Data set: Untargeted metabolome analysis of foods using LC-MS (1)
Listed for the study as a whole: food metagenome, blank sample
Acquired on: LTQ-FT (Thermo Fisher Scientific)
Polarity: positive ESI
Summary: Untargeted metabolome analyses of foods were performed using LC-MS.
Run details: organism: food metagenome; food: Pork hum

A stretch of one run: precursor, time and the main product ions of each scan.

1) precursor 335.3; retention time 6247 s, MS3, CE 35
strong (>30%): 317.4

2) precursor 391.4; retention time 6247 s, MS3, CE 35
strong (>30%): 335.4

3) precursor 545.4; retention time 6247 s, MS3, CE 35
strong (>30%): 277.3 527.6
medium (5-30%): 361.3 435.4 453.1
weak (<5%): 171.2 179.2 205.0 217.1 241.2 295.2 337.6 447.6

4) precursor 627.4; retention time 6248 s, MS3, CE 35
strong (>30%): 277.3 295.1 331.1 433.7 475.3
medium (5-30%): 227.9 297.4 337.1 437.3 591.7 609.3

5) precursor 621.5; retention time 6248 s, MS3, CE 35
strong (>30%): 603.6
medium (5-30%): 172.4 175.0 226.9 273.5 291.0 313.4 347.1 365.2 383.3 546.8 585.6
weak (<5%): 251.1 281.4 309.3 575.3

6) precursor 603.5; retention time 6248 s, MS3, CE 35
strong (>30%): 217.0 291.3 347.5 576.9 585.4
medium (5-30%): 249.6 313.2 537.6

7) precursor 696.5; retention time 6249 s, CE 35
strong (>30%): 547.4 611.5 629.5 630.6 647.5
medium (5-30%): 277.3 335.4 351.3 353.3 491.4 501.5 507.5 508.4 515.6 529.4 530.5 531.5 548.6 571.5 612.6 648.5 666.3 678.4
weak (<5%): 336.4 369.6 506.9 532.5 665.3

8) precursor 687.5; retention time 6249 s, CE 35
strong (>30%): 335.4 391.4
medium (5-30%): 317.2 334.7 337.2 351.4 373.4 374.9 375.5 390.6 392.4 393.6 407.3 546.6 547.6 557.6 559.5 573.6 575.4 577.5 586.6 587.6 619.4 620.4 630.0 637.9 668.7 669.6

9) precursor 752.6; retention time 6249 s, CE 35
strong (>30%): 253.2 333.2 335.4 336.4 679.8 685.7 686.5 704.5 722.5
medium (5-30%): 276.4 284.2 285.3 334.3 351.4 353.5 376.6 387.1 394.5 397.2 423.4 434.5 492.4 531.3 561.2 606.5 665.3 672.5 679.2

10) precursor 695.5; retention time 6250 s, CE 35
strong (>30%): 545.4 546.4 627.5 628.5 645.7 646.5 664.0
medium (5-30%): 352.6 464.3 503.4 505.3 506.5 528.3 609.9 610.5 613.7 623.9 637.9 664.7 667.3 677.8
weak (<5%): 261.3 294.4 336.7 337.6 515.5 607.5 632.6

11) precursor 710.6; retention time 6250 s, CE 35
strong (>30%): 611.6 629.6 661.3
medium (5-30%): 293.2 331.3 335.4 337.2 351.3 353.2 362.9 385.4 433.6 473.4 491.5 501.5 507.3 519.6 529.3 531.5 537.2 547.5 571.6 625.3 643.5 647.6 662.0 665.4 692.4

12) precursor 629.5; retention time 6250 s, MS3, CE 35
strong (>30%): 611.6
medium (5-30%): 277.3 383.3 537.7
weak (<5%): 259.4 315.5 317.1 337.5 341.3 355.5 401.1 407.7 421.7 443.5 457.7 483.9 491.4 497.2 503.9 513.4 519.8 521.3 527.5 545.2 571.5 573.8 575.5 593.7

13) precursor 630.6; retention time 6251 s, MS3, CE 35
strong (>30%): 317.2 493.3 502.7 516.6 556.5 612.6
medium (5-30%): 296.0

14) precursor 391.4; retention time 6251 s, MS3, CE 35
strong (>30%): 335.4

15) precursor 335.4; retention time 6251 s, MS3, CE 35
strong (>30%): 109.0 222.9

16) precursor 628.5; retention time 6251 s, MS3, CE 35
strong (>30%): 437.6 528.8
medium (5-30%): 183.0 265.4 278.3 311.1 350.5 351.8 385.2 496.4 511.4 610.5

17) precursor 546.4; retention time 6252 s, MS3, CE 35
strong (>30%): 277.3 295.3 420.4
medium (5-30%): 185.1 192.2 251.1 278.4 316.2 417.7 425.6 490.5 527.3 528.4

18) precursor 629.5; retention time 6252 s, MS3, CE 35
strong (>30%): 315.6 353.4 519.9 593.5 611.6
medium (5-30%): 240.7 293.4 351.5 459.4 482.1 493.7 537.6 547.5 553.6 555.7 600.8
weak (<5%): 277.4

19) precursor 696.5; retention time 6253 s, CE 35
strong (>30%): 547.5 611.5 612.6 629.5 630.5 647.4
medium (5-30%): 277.1 335.3 351.2 353.3 385.3 489.4 491.6 501.5 507.5 512.4 529.8 530.5 531.5 532.3 538.4 548.6 571.7 572.5 648.4 665.5 666.4 679.5

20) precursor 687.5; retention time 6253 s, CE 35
strong (>30%): 335.3 351.4 391.2
medium (5-30%): 317.3 318.3 319.4 337.4 353.4 373.4 375.3 392.6 393.7 407.5 543.7 547.5 569.6 573.4 574.8 575.5 577.5 587.6 588.5 619.7 643.7 655.3 656.3 668.9 669.6

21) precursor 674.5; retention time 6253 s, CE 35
strong (>30%): 507.4 603.6 621.4 625.6 633.5
medium (5-30%): 181.0 291.4 381.5 467.4 483.5 523.3 525.5 551.2 563.2 643.3 656.5

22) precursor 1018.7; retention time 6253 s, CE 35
strong (>30%): 1001.4
medium (5-30%): 283.2 543.3 696.4 719.3 745.4 763.4 869.4 913.4 983.2 1007.7
weak (<5%): 305.0 306.4 327.2 355.3 397.4 415.5 463.4 481.4 525.4 552.4 587.4 613.6 657.3 688.6 700.0 861.9

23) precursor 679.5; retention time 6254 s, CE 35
strong (>30%): 367.4 423.4 593.6 661.6
medium (5-30%): 335.4 368.4 383.4 387.4 507.6 587.5 592.1 594.7 607.5 611.6 612.7 621.7 630.6 644.4 647.7
weak (<5%): 405.1 498.6 530.6 605.2 629.5 643.5

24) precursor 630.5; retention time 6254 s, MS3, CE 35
strong (>30%): 295.1 500.5 556.8 612.6
medium (5-30%): 180.8 211.2 213.3 275.3 277.2 278.2 318.3 354.4 491.7 516.6 548.3

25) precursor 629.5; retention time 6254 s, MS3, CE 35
strong (>30%): 349.5 611.7
medium (5-30%): 299.4 353.4 355.5 425.7 495.5 537.3

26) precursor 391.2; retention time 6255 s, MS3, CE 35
strong (>30%): 279.1 335.4

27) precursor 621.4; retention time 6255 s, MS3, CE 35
strong (>30%): 603.4
medium (5-30%): 197.5 273.2 277.3 291.2 328.5 347.2 363.2 365.4 535.4 585.5

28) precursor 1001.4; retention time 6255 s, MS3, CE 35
strong (>30%): 679.7

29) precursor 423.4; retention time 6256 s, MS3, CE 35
strong (>30%): 367.4
weak (<5%): 193.6 337.3 349.1 368.4

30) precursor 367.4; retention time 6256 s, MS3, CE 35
strong (>30%): 280.9 331.4

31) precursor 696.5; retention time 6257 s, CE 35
strong (>30%): 547.5 612.7 629.4 630.7 648.5
medium (5-30%): 213.5 282.0 335.7 351.7 353.4 354.5 369.9 416.7 473.6 507.5 512.6 514.4 531.4 532.3 537.6 542.4 548.5 572.4 611.7 633.6 647.6 666.6 679.6

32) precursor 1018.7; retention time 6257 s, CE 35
strong (>30%): 1001.5
medium (5-30%): 283.3 415.2 719.5
weak (<5%): 390.1 569.4 603.4 621.1 629.3 687.4 688.1 721.5 762.9 913.5 957.7

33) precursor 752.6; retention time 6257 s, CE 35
strong (>30%): 333.3 335.1 353.4
medium (5-30%): 241.4 253.3 257.2 275.2 277.3 315.3 351.4 382.4 403.4 455.4 473.3 475.6 481.6 491.7 505.5 527.4 529.6 531.7 585.8 603.5 605.4 685.4 703.5 721.5 734.5

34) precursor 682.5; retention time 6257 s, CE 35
strong (>30%): 333.4 368.3 369.3 387.2 424.6 507.5 547.6 629.1 633.4 647.0 663.6 665.5
medium (5-30%): 317.4 335.3 353.3 370.2 417.2 425.3 431.3 501.6 529.4 531.5 550.8 615.5 627.5 629.8 647.7 666.2

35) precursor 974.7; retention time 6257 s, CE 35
strong (>30%): 283.4 957.5
medium (5-30%): 415.4 525.5 675.4 869.4 956.9
weak (<5%): 437.2 569.3 587.3 613.4 674.7 719.2 851.0

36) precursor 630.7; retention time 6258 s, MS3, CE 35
strong (>30%): 612.3
medium (5-30%): 275.4 349.4 354.6 393.7 415.4 464.4 474.7 514.5 556.9 612.9
weak (<5%): 226.9 240.1 480.3

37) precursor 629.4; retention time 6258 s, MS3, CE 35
strong (>30%): 611.5
medium (5-30%): 273.3 279.2 281.3 317.4 351.3 355.5 386.0 463.8 503.5 593.7
weak (<5%): 243.6 277.3 413.7

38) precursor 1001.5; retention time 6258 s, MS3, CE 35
strong (>30%): 350.3 574.8

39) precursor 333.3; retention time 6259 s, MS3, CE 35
strong (>30%): 275.2
medium (5-30%): 99.8 149.1 183.2 222.1 227.4 257.4 303.4

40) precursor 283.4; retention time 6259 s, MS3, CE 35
strong (>30%): 92.9 94.9 129.0 135.0 139.0 149.1
medium (5-30%): 181.2

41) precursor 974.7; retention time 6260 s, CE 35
strong (>30%): 283.4 957.4
medium (5-30%): 327.3 415.0 675.4
weak (<5%): 455.1 525.3 587.2 627.5 869.5 913.5

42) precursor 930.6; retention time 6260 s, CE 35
strong (>30%): 283.3 913.4
medium (5-30%): 415.3 631.3 869.8
weak (<5%): 371.2 498.6 543.4 569.7 701.7 781.2 812.6 825.7 869.1

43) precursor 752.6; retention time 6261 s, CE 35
strong (>30%): 253.2 333.2 335.3 353.2 473.5 734.8
medium (5-30%): 239.3 275.3 277.2 299.4 307.3 351.4 382.2 397.6 413.3 447.4 491.7 505.1 529.5 563.5 603.5 605.6 609.5 627.5 684.5 703.1 703.9 718.4

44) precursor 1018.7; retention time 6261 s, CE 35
strong (>30%): 1001.4
medium (5-30%): 283.3 415.3 687.7 830.4
weak (<5%): 525.4 595.4 675.4 686.9 688.7 701.7 719.4 721.7 734.2 851.4 913.3

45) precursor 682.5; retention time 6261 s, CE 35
strong (>30%): 307.3 317.6 333.1 369.3 384.5 388.1 471.4 535.5 614.7 615.5 627.8 647.4 664.7
medium (5-30%): 327.0 330.2 368.5 507.5 527.5 547.3 619.4 665.5

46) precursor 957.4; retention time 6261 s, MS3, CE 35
strong (>30%): 310.6 793.8 950.9
medium (5-30%): 283.4

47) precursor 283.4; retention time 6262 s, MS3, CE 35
strong (>30%): 94.7 123.0 126.7 133.3 135.2
medium (5-30%): 111.1

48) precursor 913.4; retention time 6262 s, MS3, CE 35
strong (>30%): 283.2 468.7 564.9 826.4

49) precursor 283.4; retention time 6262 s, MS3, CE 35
strong (>30%): 82.8 97.2 107.0 135.2 149.0 163.1

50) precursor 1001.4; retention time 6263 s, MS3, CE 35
strong (>30%): 516.7 669.5

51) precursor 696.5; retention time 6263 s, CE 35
strong (>30%): 611.7 629.5 647.6
medium (5-30%): 335.3 351.2 353.3 489.4 491.6 507.4 529.5 546.8 547.6 571.4 646.8 665.5
weak (<5%): 243.2 253.3 269.2 277.3 303.2 321.2 337.3 357.7 367.3 517.5 531.5 545.4 664.7
